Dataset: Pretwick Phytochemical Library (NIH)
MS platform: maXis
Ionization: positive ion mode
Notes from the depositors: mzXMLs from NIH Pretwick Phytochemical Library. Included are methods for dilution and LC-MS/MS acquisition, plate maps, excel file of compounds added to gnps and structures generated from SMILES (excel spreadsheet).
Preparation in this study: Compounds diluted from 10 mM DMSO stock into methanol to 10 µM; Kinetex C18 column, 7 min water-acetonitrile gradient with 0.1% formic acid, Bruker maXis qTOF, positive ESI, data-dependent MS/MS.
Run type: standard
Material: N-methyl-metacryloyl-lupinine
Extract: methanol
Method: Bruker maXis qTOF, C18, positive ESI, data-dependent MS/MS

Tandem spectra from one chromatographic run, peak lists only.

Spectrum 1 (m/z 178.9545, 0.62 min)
m/z	intensité
176.9702	0.38
158.9650	0.43
134.9403	0.34
102.0060	0.24
101.0019	1.00

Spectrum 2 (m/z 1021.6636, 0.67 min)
m/z	intensité
944.9841	0.55
944.0478	0.26
943.9897	1.00
891.7629	0.32
726.7451	0.39
720.7590	0.25
616.7821	0.26
365.1202	0.32
193.0855	0.41
132.9890	0.30

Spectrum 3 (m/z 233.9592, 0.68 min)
m/z	intensité
216.0350	0.41
210.9653	0.20
198.0985	0.11
168.9354	0.28
168.9173	0.24
167.9281	0.33
151.9229	0.35
144.0453	1.00
129.9494	0.27
116.0489	0.27

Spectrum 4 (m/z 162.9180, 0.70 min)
m/z	intensité
147.1021	0.77
141.7115	0.40
141.5836	0.47
130.0469	0.17
116.9072	1.00
100.3522	0.09

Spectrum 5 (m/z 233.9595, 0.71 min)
m/z	intensité
186.9349	0.23
162.0509	0.27
156.9411	0.25
144.0446	1.00
136.9916	0.17
123.0907	0.31
116.0539	0.34
112.9207	0.24

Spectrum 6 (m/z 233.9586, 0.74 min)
m/z	intensité
226.9093	0.14
217.0327	0.26
198.9314	0.34
178.9298	0.27
156.9811	0.18
145.0473	0.32
144.0451	1.00
143.9880	0.16
129.0615	0.29
116.0505	0.39

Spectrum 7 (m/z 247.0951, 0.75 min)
m/z	intensité
245.1648	0.90
231.0504	0.73
192.9114	0.86
179.1561	0.90
158.9120	0.67
142.1217	1.00
137.1152	0.67
136.1163	0.90
108.0839	0.65
96.0822	0.82

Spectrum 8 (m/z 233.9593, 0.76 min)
m/z	intensité
168.9283	0.18
163.0227	0.26
160.9077	0.21
144.0445	1.00
140.9614	0.29
134.9771	0.19
122.0484	0.20
116.0544	0.26
116.0504	0.33
116.0017	0.21

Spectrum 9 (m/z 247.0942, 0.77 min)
m/z	intensité
245.1652	0.92
191.1214	0.61
179.1507	1.00
160.8976	0.55
150.1374	0.61
149.1149	0.53
148.1273	0.59
136.1148	0.52
134.0652	0.76
114.9516	0.59

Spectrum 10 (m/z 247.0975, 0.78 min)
m/z	intensité
245.1629	1.00
229.1629	0.83
180.9263	0.64
171.0577	0.72
161.1121	0.67
148.1126	0.65
135.9312	0.64
133.0851	0.67
116.9703	0.65
106.0655	0.87

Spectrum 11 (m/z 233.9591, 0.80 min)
m/z	intensité
192.8667	0.22
166.9619	0.27
151.0285	0.22
145.0739	0.23
144.0435	1.00
135.0878	0.21
116.0490	0.39
115.0026	0.24
99.0186	0.21
95.9259	0.25

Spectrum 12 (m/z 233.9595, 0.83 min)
m/z	intensité
216.0319	0.18
170.9406	0.15
144.0459	1.00
126.0302	0.14
123.9664	0.18
121.0104	0.19
120.0469	0.16
117.0526	0.16
116.0510	0.27
97.9696	0.13

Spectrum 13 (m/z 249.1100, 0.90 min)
m/z	intensité
247.1737	1.00
245.1745	0.60
227.1491	0.34
179.1525	0.60
168.9199	0.34
166.9622	0.34
164.1071	0.34
138.1261	0.40
136.1138	0.62
116.9103	0.31

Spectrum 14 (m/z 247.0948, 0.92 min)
m/z	intensité
245.1715	0.38
179.1526	1.00
164.1403	0.34
159.1028	0.34
152.1463	0.64
151.1267	0.33
150.1263	0.60
145.1054	0.41
130.0651	0.66
118.0657	0.43

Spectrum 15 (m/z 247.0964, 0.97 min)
m/z	intensité
230.1527	0.41
192.8699	0.39
179.2041	0.44
179.1508	1.00
168.9328	0.55
162.1252	0.46
150.1303	0.52
145.9025	0.48
134.0976	0.45
104.9352	0.46

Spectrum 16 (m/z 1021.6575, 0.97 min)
m/z	intensité
968.7422	0.28
944.9724	0.54
943.9954	1.00
792.6679	0.25
696.6890	0.27
658.7913	0.25
564.0535	0.30
535.7264	0.30
407.8783	0.22
106.0349	0.23

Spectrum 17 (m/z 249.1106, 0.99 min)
m/z	intensité
247.1816	1.00
245.1605	0.40
229.1754	0.26
200.1035	0.29
179.1522	0.24
176.1061	0.20
149.1149	0.20
148.1121	0.37
137.1267	0.19
136.1151	0.20

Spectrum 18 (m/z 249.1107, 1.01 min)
m/z	intensité
247.1804	1.00
180.1581	0.26
179.1555	0.65
176.1097	0.26
150.1275	0.30
148.1138	0.41
142.9437	0.28
128.9868	0.30
123.0222	0.29
98.9099	0.31

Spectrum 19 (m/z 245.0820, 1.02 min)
m/z	intensité
177.0470	0.73
159.0599	0.73
150.0885	0.85
136.1170	0.68
134.9816	0.88
124.9925	0.85
120.0797	0.75
120.0557	0.81
115.0540	0.75
96.0840	1.00

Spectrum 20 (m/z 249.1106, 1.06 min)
m/z	intensité
247.1803	0.92
245.1680	0.58
210.0787	0.36
179.1547	0.56
163.9363	0.34
150.1317	0.66
148.1171	1.00
122.0978	0.35
112.0770	0.52
96.0795	0.70

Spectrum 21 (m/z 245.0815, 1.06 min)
m/z	intensité
218.1482	0.44
186.9267	0.41
186.0922	0.42
179.1540	1.00
163.1244	0.39
161.9065	0.73
138.9697	0.35
136.1148	0.35
110.1023	0.34
110.0564	0.38

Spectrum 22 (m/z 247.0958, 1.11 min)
m/z	intensité
245.1627	0.84
179.1524	0.46
173.0866	0.31
148.1135	0.46
136.1114	1.00
136.0776	0.36
130.9609	0.29
130.0651	0.29
108.0828	0.29
96.0821	0.35

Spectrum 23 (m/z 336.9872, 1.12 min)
m/z	intensité
217.9749	1.00
215.9872	0.90
134.9539	0.83
123.8027	0.12

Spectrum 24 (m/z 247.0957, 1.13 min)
m/z	intensité
200.9517	0.52
189.1070	0.42
179.1555	0.44
150.1260	1.00
148.0789	0.43
137.1227	0.42
136.1121	0.92
135.1041	0.42
120.0763	0.74
96.0828	0.47

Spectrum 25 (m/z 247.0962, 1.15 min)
m/z	intensité
245.1665	0.32
213.0925	0.31
190.1268	0.37
179.1542	1.00
159.9675	0.20
151.1390	0.20
148.0766	0.28
138.1310	0.23
136.1122	0.68
96.0780	0.22

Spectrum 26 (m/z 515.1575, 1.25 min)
m/z	intensité
367.3897	0.32
363.1637	0.29
288.1790	0.40
287.1697	0.26
270.1688	0.43
269.9059	0.57
269.1654	1.00
265.8277	0.33
263.8649	0.28
257.9529	0.65

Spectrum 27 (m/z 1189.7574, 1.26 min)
m/z	intensité
1017.3688	0.44
944.0250	0.44
943.9716	0.65
812.7458	0.39
744.6497	0.30
716.6599	0.39
271.7171	0.33
270.1560	0.36
269.1630	1.00
107.9762	0.44

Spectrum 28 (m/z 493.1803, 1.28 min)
m/z	intensité
339.2990	0.14
304.9026	0.12
250.1904	0.12
249.0929	0.19
248.1847	0.27
247.1818	1.00
240.2364	0.12
229.1750	0.15
229.0756	0.14
127.8882	0.15

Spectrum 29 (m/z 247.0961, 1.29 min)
m/z	intensité
245.1647	1.00
179.1540	0.86
150.1272	0.23
137.1159	0.19
136.1112	0.87
136.0637	0.21
110.0570	0.28
108.0800	0.28
107.0703	0.17
96.0797	0.52

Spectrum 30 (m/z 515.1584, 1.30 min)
m/z	intensité
310.9449	0.34
299.9260	0.19
292.8812	0.27
287.1739	0.20
272.1868	0.32
270.1614	0.19
269.1577	1.00
216.9183	0.19
199.7996	0.18
143.0175	0.22

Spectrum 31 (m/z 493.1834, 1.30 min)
m/z	intensité
448.8528	0.23
310.9589	0.32
249.2000	0.28
248.1905	0.50
247.1773	1.00
234.0519	0.21
222.9750	0.31
179.1747	0.26
146.0563	0.29
136.1171	0.26

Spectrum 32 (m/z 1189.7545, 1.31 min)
m/z	intensité
972.5986	0.18
943.9492	0.17
919.2755	0.20
740.5938	0.20
668.2548	0.21
602.7557	0.21
287.1633	0.22
272.1868	0.20
270.1577	0.26
269.1633	1.00

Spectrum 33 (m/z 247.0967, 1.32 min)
m/z	intensité
245.1654	0.69
179.1548	1.00
150.1310	0.32
148.1249	0.25
137.1145	0.37
136.1125	0.51
122.0941	0.25
110.0613	0.43
108.0809	0.31
96.0816	0.53

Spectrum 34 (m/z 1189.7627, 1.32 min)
m/z	intensité
960.6254	0.29
943.9998	0.31
936.5175	0.26
808.0445	0.42
729.6290	0.28
357.0609	0.36
287.1739	0.30
270.1664	0.64
269.1634	1.00
253.1111	0.28

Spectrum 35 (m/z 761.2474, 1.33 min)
m/z	intensité
672.6455	0.25
655.7499	0.21
604.6971	0.09
556.8726	0.18
540.9999	0.14
431.8182	0.15
340.7969	0.15
270.1674	1.00
269.1591	0.71
105.0147	0.11

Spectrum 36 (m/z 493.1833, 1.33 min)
m/z	intensité
415.3563	0.33
414.2659	0.37
374.8591	0.35
323.2316	0.39
314.8775	0.35
268.9720	0.44
247.1762	1.00
230.2522	0.36
136.1241	0.49
124.9547	0.36

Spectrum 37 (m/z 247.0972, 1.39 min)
m/z	intensité
191.0223	1.00
186.0949	0.78
168.0775	0.71
167.9769	0.81
138.1283	0.76
134.0975	0.70
131.0634	0.97
117.0588	0.70
108.0797	0.71
106.0697	0.70

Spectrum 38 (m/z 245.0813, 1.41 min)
m/z	intensité
219.0132	0.56
164.1325	0.72
138.1283	0.53
130.9654	0.52
130.0650	0.94
120.0833	0.57
119.0786	0.57
118.0643	1.00
117.0566	0.59
110.0981	0.53

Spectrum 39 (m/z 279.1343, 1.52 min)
m/z	intensité
194.0352	0.92
144.9064	1.00
139.0398	0.87

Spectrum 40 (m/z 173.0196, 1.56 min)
m/z	intensité
156.9610	0.82
138.9670	1.00
135.7968	0.10
114.9516	0.57
96.3144	0.86

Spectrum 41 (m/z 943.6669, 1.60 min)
m/z	intensité
803.9586	0.49
769.1360	0.28
674.6906	0.41
669.6750	0.54
647.1138	0.66
582.7677	0.52
543.8362	0.52
449.8693	0.74
236.1176	1.00
181.0871	0.64

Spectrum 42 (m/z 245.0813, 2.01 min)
m/z	intensité
181.0989	0.54
166.1206	0.97
157.0758	0.50
154.0795	0.48
136.1125	0.55
134.0607	0.47
130.0640	0.98
118.0653	1.00
117.0591	0.94
107.0703	0.48

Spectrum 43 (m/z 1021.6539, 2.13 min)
m/z	intensité
945.0325	0.18
944.9674	0.26
943.9892	1.00
943.7420	0.21
810.5974	0.20
766.1583	0.27
761.6531	0.20
756.7889	0.18
655.6934	0.20
101.0051	0.29

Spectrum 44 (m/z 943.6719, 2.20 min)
m/z	intensité
801.0894	0.13
672.7333	1.00
646.7397	0.77
638.7272	0.62
576.7206	0.79
570.8947	0.54

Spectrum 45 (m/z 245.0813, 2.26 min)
m/z	intensité
162.1050	0.63
134.0929	0.99
130.0636	0.71
120.0763	0.84
120.0514	0.60
118.0578	1.00
118.0254	0.59
117.9108	0.61
117.0576	0.94
106.0625	0.89

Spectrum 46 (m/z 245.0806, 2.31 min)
m/z	intensité
166.1254	0.38
161.1064	0.63
146.0967	0.60
144.0821	0.36
134.0606	0.26
130.0672	0.55
120.0818	0.38
118.0655	1.00
117.0584	0.45
106.0630	0.38

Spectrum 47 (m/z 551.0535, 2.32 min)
m/z	intensité
516.9512	0.30
516.2681	0.26
309.1156	0.22
309.0727	0.45
305.0941	0.34
232.0738	0.46
175.1231	1.00
170.9669	0.35
117.9562	0.27
113.9636	0.27

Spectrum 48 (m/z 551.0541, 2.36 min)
m/z	intensité
510.7384	0.46
476.5353	0.60
404.8847	0.48
338.8300	0.36
309.0804	0.52
307.0842	0.67
242.9557	0.36
184.1153	0.34
176.1270	1.00
175.1239	0.51

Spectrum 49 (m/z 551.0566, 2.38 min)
m/z	intensité
404.4286	0.40
334.8816	0.47
326.8304	0.37
307.0819	0.49
251.0539	0.46
244.1548	0.37
229.9292	0.41
176.1281	0.46
175.1221	1.00
169.9820	0.38

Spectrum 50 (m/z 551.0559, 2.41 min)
m/z	intensité
545.9550	0.40
397.3751	0.42
310.0890	0.34
307.0791	1.00
213.0051	0.38
184.1078	0.43
176.1240	0.34
175.1612	0.47
175.1202	0.35
130.0741	0.39

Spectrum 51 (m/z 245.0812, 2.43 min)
m/z	intensité
197.1107	0.29
166.1218	0.60
161.1077	0.56
144.0752	0.30
130.0656	1.00
120.0816	0.34
118.0657	0.91
117.0558	0.37
106.0625	0.30
105.0677	0.22

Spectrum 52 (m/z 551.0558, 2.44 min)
m/z	intensité
408.8393	0.35
309.0934	0.30
307.0876	1.00
279.8246	0.33
278.9032	0.27
244.1579	0.41
216.0749	0.39
176.1188	0.29
175.1227	0.92
133.0831	0.33

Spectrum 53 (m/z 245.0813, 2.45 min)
m/z	intensité
166.1217	0.38
146.0952	0.62
144.0808	0.34
131.0715	0.33
130.0661	0.40
120.0808	0.50
118.0663	1.00
117.0583	0.33
116.0575	0.25
106.0651	0.80

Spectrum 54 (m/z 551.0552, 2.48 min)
m/z	intensité
422.9227	0.28
310.0961	0.34
309.0837	0.66
307.0856	0.71
243.1522	0.29
176.1267	0.47
175.1203	1.00
141.9793	0.27
132.0784	0.32
115.9610	0.23

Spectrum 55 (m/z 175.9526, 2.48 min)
m/z	intensité
157.9750	0.46
156.9723	1.00
138.9570	0.51

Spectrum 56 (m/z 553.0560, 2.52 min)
m/z	intensité
456.7256	0.26
383.8638	0.22
376.8537	0.32
365.8505	0.23
309.0665	0.25
307.0838	1.00
257.9500	0.32
175.1188	0.54
132.0838	0.22
97.9502	0.32

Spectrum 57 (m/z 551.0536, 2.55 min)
m/z	intensité
366.3719	0.40
330.9521	0.25
309.0810	0.81
278.8830	0.21
241.0330	0.27
176.9913	0.20
176.1292	0.58
175.1215	1.00
174.9689	0.35
146.0970	0.37

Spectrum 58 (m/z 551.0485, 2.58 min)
m/z	intensité
423.8637	0.32
421.2984	0.27
389.0000	0.28
342.9193	0.29
309.0956	0.29
308.8700	0.30
247.9411	0.37
226.0730	0.46
175.1223	1.00
117.9581	0.28

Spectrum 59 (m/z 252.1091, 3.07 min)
m/z	intensité
234.9538	0.62
234.9325	0.55
225.0809	0.63
198.9170	0.58
197.0799	0.62
176.0553	1.00
166.1504	0.57
160.9505	0.55
134.9746	0.67
108.0652	0.75

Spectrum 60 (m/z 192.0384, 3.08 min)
m/z	intensité
181.0764	1.00
174.0960	0.89
133.9568	0.66

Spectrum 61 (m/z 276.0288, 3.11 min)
m/z	intensité
221.1063	0.31
188.0713	0.56
186.0544	0.53
183.0628	0.52
174.0539	0.29
170.0649	0.30
160.0629	0.28
147.8996	0.33
141.0581	0.29
130.0660	1.00

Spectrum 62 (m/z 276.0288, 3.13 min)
m/z	intensité
253.9252	0.37
216.1006	0.76
202.0873	0.32
188.0698	0.49
186.0519	0.65
184.0694	0.57
166.1144	0.44
132.0837	0.41
130.0637	1.00
119.0437	0.40

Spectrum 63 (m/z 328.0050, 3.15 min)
m/z	intensité
310.0923	0.77
290.9359	0.52
283.0731	0.59
270.0744	0.43
268.0617	0.52
266.0744	0.48
256.0992	0.47
240.0976	1.00
225.9386	0.58
210.0467	0.50

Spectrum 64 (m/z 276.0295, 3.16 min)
m/z	intensité
216.1273	0.26
216.1029	0.38
188.0688	1.00
186.1029	0.26
186.0536	0.62
183.0609	0.34
176.0703	0.31
149.9812	0.25
130.0682	0.35
103.0576	0.35

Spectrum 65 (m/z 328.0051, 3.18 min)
m/z	intensité
311.1092	1.00
266.0743	0.87
263.8779	0.76
253.1045	0.78
242.0847	0.71
234.0790	0.75
188.0684	0.90
163.1420	0.69
146.9354	0.72
105.0717	0.68

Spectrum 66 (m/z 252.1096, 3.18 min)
m/z	intensité
234.9385	0.49
198.9282	1.00
191.0620	0.48
181.9183	0.59
176.0631	0.43
164.1349	0.40
161.9418	0.74
136.9868	0.40
116.9359	0.60
109.1000	0.50

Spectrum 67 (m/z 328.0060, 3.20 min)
m/z	intensité
294.0693	1.00
284.1257	0.61
284.0854	0.95
271.0878	0.61
266.0815	0.97
248.9140	0.62
212.0824	0.62
202.0762	0.85
177.0655	0.66
174.0559	0.64

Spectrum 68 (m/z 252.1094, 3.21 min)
m/z	intensité
236.1329	0.75
215.1571	0.93
198.9339	1.00
196.9179	0.84
178.9428	0.86
166.1587	0.93
149.0127	0.86
138.1259	0.73
137.1196	0.82
124.1195	0.95

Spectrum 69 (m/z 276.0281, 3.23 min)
m/z	intensité
216.1022	1.00
202.0847	0.34
188.0687	0.91
186.0553	0.69
184.0779	0.54
176.0740	0.28
166.0646	0.22
158.0589	0.56
130.0656	0.70
128.0629	0.26

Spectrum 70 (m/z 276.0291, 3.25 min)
m/z	intensité
225.0798	0.25
216.1023	0.63
202.0867	0.28
188.0696	0.97
186.0554	0.74
183.0649	0.34
170.0569	0.24
159.0642	0.21
158.0597	0.45
130.0656	1.00

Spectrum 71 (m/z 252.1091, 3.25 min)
m/z	intensité
216.9359	0.44
211.1243	0.59
199.9206	0.31
194.0768	0.43
186.9348	0.40
166.1607	1.00
136.1148	0.46
117.9800	0.56
110.1065	0.52
109.1064	0.38

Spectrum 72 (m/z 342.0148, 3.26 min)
m/z	intensité
326.0925	0.48
311.1146	0.64
284.1147	0.62
283.1165	1.00
282.1106	0.67
268.0994	0.42
248.1737	0.45
243.1421	0.44
240.0998	0.79
194.9234	0.45

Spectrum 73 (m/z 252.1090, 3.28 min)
m/z	intensité
202.9515	0.17
166.1585	1.00
166.0326	0.35
164.9802	0.27
152.1438	0.35
137.1244	0.23
136.1098	0.38
129.9856	0.28
110.1024	0.43
96.0762	0.25

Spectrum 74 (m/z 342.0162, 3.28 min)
m/z	intensité
311.1171	0.43
283.1231	0.35
282.1104	1.00
282.0665	0.33
268.0953	0.28
267.0888	0.31
265.8411	0.33
246.1056	0.31
240.1046	0.65
238.0914	0.30

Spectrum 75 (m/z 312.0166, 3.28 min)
m/z	intensité
296.1017	0.39
281.0746	0.42
268.0910	0.38
257.0591	0.43
248.9990	0.35
240.1039	1.00
213.0837	0.38
197.0829	0.41
187.0628	0.48
153.0707	0.44

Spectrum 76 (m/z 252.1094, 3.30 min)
m/z	intensité
167.1569	0.15
166.1596	1.00
152.1511	0.19
124.1085	0.11
121.9935	0.11
121.1092	0.13
112.1163	0.13
110.0961	0.11
109.0897	0.11
95.0839	0.11

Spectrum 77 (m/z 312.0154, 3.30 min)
m/z	intensité
296.0908	1.00
268.0984	0.18
251.0981	0.22
240.0989	0.24
239.8821	0.17
224.0700	0.22
217.0004	0.20
185.8127	0.20
142.9152	0.20
137.8899	0.25

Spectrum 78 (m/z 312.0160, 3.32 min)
m/z	intensité
298.1136	0.19
297.0971	0.33
296.0918	1.00
284.1310	0.25
283.0822	0.14
273.0991	0.23
268.0943	0.35
240.0997	0.25
230.0741	0.20
226.0933	0.19

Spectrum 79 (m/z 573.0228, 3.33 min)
m/z	intensité
481.5540	0.21
397.8198	0.32
337.8273	0.20
326.9889	0.20
306.9116	0.20
300.1019	0.25
299.1024	0.35
298.1039	1.00
257.2602	0.27
226.8942	0.29

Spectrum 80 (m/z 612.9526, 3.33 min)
m/z	intensité
551.1387	0.58
535.1230	0.63
452.9608	0.56
355.8997	0.62
339.0429	0.77
338.0419	0.82
312.0444	0.63
272.0030	1.00
222.0843	0.61
164.0791	0.65

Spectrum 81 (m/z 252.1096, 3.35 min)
m/z	intensité
192.7900	0.13
167.1631	0.29
166.1601	1.00
149.1394	0.13
138.1333	0.10
135.1137	0.10
119.1244	0.10
111.8764	0.13
110.0998	0.13
108.0758	0.10

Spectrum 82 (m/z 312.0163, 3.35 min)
m/z	intensité
297.1014	0.43
296.0931	1.00
283.0783	0.23
273.1025	0.30
268.0962	0.28
240.1023	0.29
238.0909	0.34
226.0889	0.24
202.0936	0.21
180.0846	0.26

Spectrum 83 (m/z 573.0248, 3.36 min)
m/z	intensité
465.0455	0.09
422.0971	0.10
378.8702	0.12
324.8551	0.08
300.1265	0.09
299.8025	0.07
299.1081	0.08
298.1042	1.00
213.0114	0.09
163.9417	0.11

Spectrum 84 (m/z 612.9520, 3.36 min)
m/z	intensité
356.0507	1.00
340.0449	0.41
338.0493	0.90
310.0383	0.62
308.0273	0.37
270.0441	0.39
270.0161	0.68
253.9894	0.50
188.0652	0.37
158.0678	0.42

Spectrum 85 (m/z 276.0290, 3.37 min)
m/z	intensité
224.0702	0.11
217.1043	0.18
216.1028	1.00
188.0706	0.81
186.0556	0.59
183.0680	0.27
176.0695	0.11
174.0551	0.20
158.0603	0.29
130.0659	0.97

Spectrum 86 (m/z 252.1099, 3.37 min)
m/z	intensité
169.1013	0.07
168.1657	0.07
167.1662	0.13
166.1596	1.00
152.1434	0.15
138.1294	0.08
137.1201	0.07
135.1231	0.06
105.9798	0.07
95.0511	0.07

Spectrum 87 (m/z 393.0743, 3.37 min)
m/z	intensité
330.9930	0.83
311.1808	0.65
263.8885	0.33
170.0681	0.74
155.1638	0.37
153.9637	1.00
149.0253	0.50
127.9833	0.72

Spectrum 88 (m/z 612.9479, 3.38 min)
m/z	intensité
412.8664	0.44
358.0542	0.72
357.0579	0.51
356.0577	1.00
338.0421	0.81
321.0390	0.45
320.9713	0.67
308.0361	0.71
271.0034	0.42
188.0690	0.68

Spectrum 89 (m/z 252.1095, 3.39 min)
m/z	intensité
192.9806	0.05
167.1651	0.13
166.1592	1.00
152.1386	0.11
151.1359	0.05
138.1283	0.07
128.9938	0.04
98.0953	0.07
97.9937	0.04
96.0958	0.05

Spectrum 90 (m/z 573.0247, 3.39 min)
m/z	intensité
568.2449	0.18
533.8306	0.15
351.8752	0.11
328.8669	0.12
299.1039	0.41
298.1037	1.00
298.0396	0.11
290.9162	0.14
149.0081	0.11
95.0103	0.15

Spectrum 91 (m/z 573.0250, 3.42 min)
m/z	intensité
437.8445	0.09
348.9579	0.09
316.1184	0.12
302.9151	0.11
300.1158	0.08
299.1130	0.17
298.1060	1.00
285.8564	0.11
245.0982	0.10
203.8741	0.10

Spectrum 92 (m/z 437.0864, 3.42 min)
m/z	intensité
409.1616	0.75
390.0853	1.00
340.0663	0.73
306.0951	0.75
272.8112	0.87
230.9324	0.73
220.9410	0.64
218.1160	0.71
164.9471	0.78
164.9189	0.62

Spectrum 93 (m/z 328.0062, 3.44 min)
m/z	intensité
312.0860	0.30
310.1078	0.20
286.1076	0.44
271.0872	0.24
270.0706	0.53
242.0761	0.25
241.1054	0.17
240.0993	1.00
224.0681	0.18
196.0744	0.50

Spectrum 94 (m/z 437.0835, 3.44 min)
m/z	intensité
364.8045	0.51
298.1089	0.52
287.8045	0.72
282.1099	0.71
277.0384	1.00
255.1067	0.55
179.9588	0.63
166.9262	0.49
133.0486	0.72
115.9567	0.65

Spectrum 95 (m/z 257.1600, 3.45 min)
m/z	intensité
255.2093	1.00
254.1920	0.38
212.9210	0.39
188.0754	0.42
186.0559	0.38
185.0511	0.47
183.0665	0.36
166.1659	0.45
131.0703	0.28
101.9435	0.48

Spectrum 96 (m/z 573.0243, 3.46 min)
m/z	intensité
441.2948	0.09
299.1112	0.20
298.1048	1.00
279.9743	0.10
268.0908	0.09
200.7655	0.15
199.0771	0.09
194.9760	0.09
188.2186	0.09
183.1014	0.09

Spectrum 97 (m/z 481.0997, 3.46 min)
m/z	intensité
428.7628	1.00
380.0401	0.40
373.3421	0.54
356.7635	0.90
350.9083	0.75
333.9351	0.83
323.2201	0.63
291.1092	0.90
203.0931	0.73
197.1274	0.73

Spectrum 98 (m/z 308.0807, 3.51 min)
m/z	intensité
221.0991	0.71
220.0970	1.00
219.0981	0.58
218.0861	0.59
203.0737	0.61
193.1242	0.49
191.0672	0.70
178.0682	0.50
147.0804	0.47
146.0694	0.76

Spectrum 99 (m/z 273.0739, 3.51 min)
m/z	intensité
216.1018	1.00
188.0710	0.48
186.0555	0.35
183.0703	0.15
180.0779	0.09
158.0601	0.17
156.0789	0.10
130.0657	0.39
128.0538	0.12
103.0528	0.15

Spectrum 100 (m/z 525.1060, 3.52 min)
m/z	intensité
522.1593	0.74
495.8087	0.80
474.3053	0.92
431.0782	0.78
379.7689	0.94
349.0321	0.86
312.1253	1.00
215.0989	0.74
198.9930	0.69
195.0842	0.63

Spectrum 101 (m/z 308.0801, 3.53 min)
m/z	intensité
260.1733	0.25
221.1214	0.16
220.0932	1.00
218.0810	0.16
205.0808	0.28
193.0844	0.18
191.0739	0.22
190.0836	0.25
188.0480	0.16
159.0369	0.16

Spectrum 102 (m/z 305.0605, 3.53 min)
m/z	intensité
290.1703	0.47
205.0666	1.00
204.0645	0.58
203.0695	0.55
193.0871	0.50
165.0544	0.49
163.0787	0.47
147.0852	0.51
133.0647	0.46
118.0687	0.69

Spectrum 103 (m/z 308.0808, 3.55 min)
m/z	intensité
260.1412	0.23
220.0958	1.00
208.0901	0.31
205.0686	0.37
203.0670	0.28
193.0867	0.47
191.0674	0.29
169.0984	0.25
147.0821	0.30
105.0677	0.30

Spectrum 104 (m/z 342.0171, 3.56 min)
m/z	intensité
326.1117	0.42
266.0808	0.33
240.1031	1.00
230.1315	0.33
224.0657	0.57
223.0853	0.35
222.0488	0.39
196.0768	0.69
189.0927	0.40
145.0622	0.37

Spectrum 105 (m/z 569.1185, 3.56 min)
m/z	intensité
512.8552	0.65
461.4594	1.00
418.3919	0.54
389.6804	0.88
377.9288	0.55
350.1038	0.52
296.9349	0.64
192.8477	0.54
164.9291	0.59
107.0786	0.70

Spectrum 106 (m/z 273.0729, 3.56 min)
m/z	intensité
258.1132	0.48
216.1025	1.00
206.8918	0.49
185.0566	0.45
170.0599	0.45
166.0685	0.43
131.0065	0.44
130.0654	0.70
118.0666	0.47
95.0237	0.55

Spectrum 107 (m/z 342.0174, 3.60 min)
m/z	intensité
326.1011	0.21
300.1143	0.15
295.0806	0.14
294.0761	0.12
284.0918	1.00
270.0765	0.14
266.0833	0.17
256.0949	0.22
241.0756	0.14
238.0823	0.12

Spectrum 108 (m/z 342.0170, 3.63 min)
m/z	intensité
326.1014	0.51
312.0881	0.50
301.1265	0.40
300.1244	0.68
298.1126	0.34
285.0929	0.62
284.0883	1.00
256.0973	0.54
251.0380	0.33
239.0947	0.49

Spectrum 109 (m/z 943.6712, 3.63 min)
m/z	intensité
939.4424	0.77
826.2722	0.72
813.5295	0.77
727.0876	0.67
649.7390	0.58
572.7169	0.61
559.2040	0.61
241.0485	0.55
123.0067	1.00
107.9659	0.75

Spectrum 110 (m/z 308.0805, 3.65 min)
m/z	intensité
220.0961	1.00
219.0889	0.51
218.0842	0.54
217.0741	0.44
206.0755	0.38
205.0741	0.94
193.0836	0.54
173.0604	0.49
161.0606	0.38
145.0643	0.56

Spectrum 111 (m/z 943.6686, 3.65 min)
m/z	intensité
754.8618	0.76
735.7095	0.58
689.8120	0.87
687.0287	0.82
672.3137	1.00
648.9064	0.67
634.7432	0.82
518.7754	0.58
175.0398	0.84
107.9699	0.82

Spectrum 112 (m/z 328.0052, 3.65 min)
m/z	intensité
312.0815	0.65
299.1125	0.42
297.0948	0.68
282.0754	1.00
281.0673	0.45
271.1103	0.44
256.0927	0.40
253.0738	0.58
238.0825	0.46
143.8897	0.40

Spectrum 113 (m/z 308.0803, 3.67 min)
m/z	intensité
220.0967	1.00
219.0852	0.56
207.0934	0.38
204.0663	0.38
193.0845	0.61
191.0710	0.78
179.0683	0.85
174.0550	0.42
162.0925	0.36
147.0709	0.34

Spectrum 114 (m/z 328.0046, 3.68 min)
m/z	intensité
298.1043	0.79
297.0989	1.00
296.0892	0.50
284.0899	0.69
282.0742	0.80
267.0874	0.48
255.0842	0.45
254.0827	0.56
253.0759	0.59
223.0996	0.49

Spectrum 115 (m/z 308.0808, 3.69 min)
m/z	intensité
236.1299	0.32
220.0946	1.00
208.0939	0.36
205.0749	0.40
203.0629	0.41
193.0878	0.47
179.0730	0.61
173.0614	0.33
147.0782	0.63
145.0670	0.39

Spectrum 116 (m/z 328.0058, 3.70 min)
m/z	intensité
314.0981	0.30
312.0841	0.31
298.1008	0.30
297.0957	0.40
296.0902	0.28
284.0902	0.71
283.0696	0.31
282.0745	1.00
271.0847	0.35
253.0685	0.29

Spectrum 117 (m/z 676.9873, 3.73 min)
m/z	intensité
418.7619	0.11
352.1091	0.14
351.1011	0.12
350.0995	1.00
335.0707	0.10
333.8259	0.14
306.0750	0.22
257.7964	0.13
232.9689	0.15
200.0892	0.10

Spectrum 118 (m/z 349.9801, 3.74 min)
m/z	intensité
348.1433	0.61
336.0714	1.00
335.0546	0.69
334.0691	0.97
320.0757	0.79
305.0694	0.60
268.9258	0.66
158.0437	0.81
141.0155	0.69
122.0680	0.81
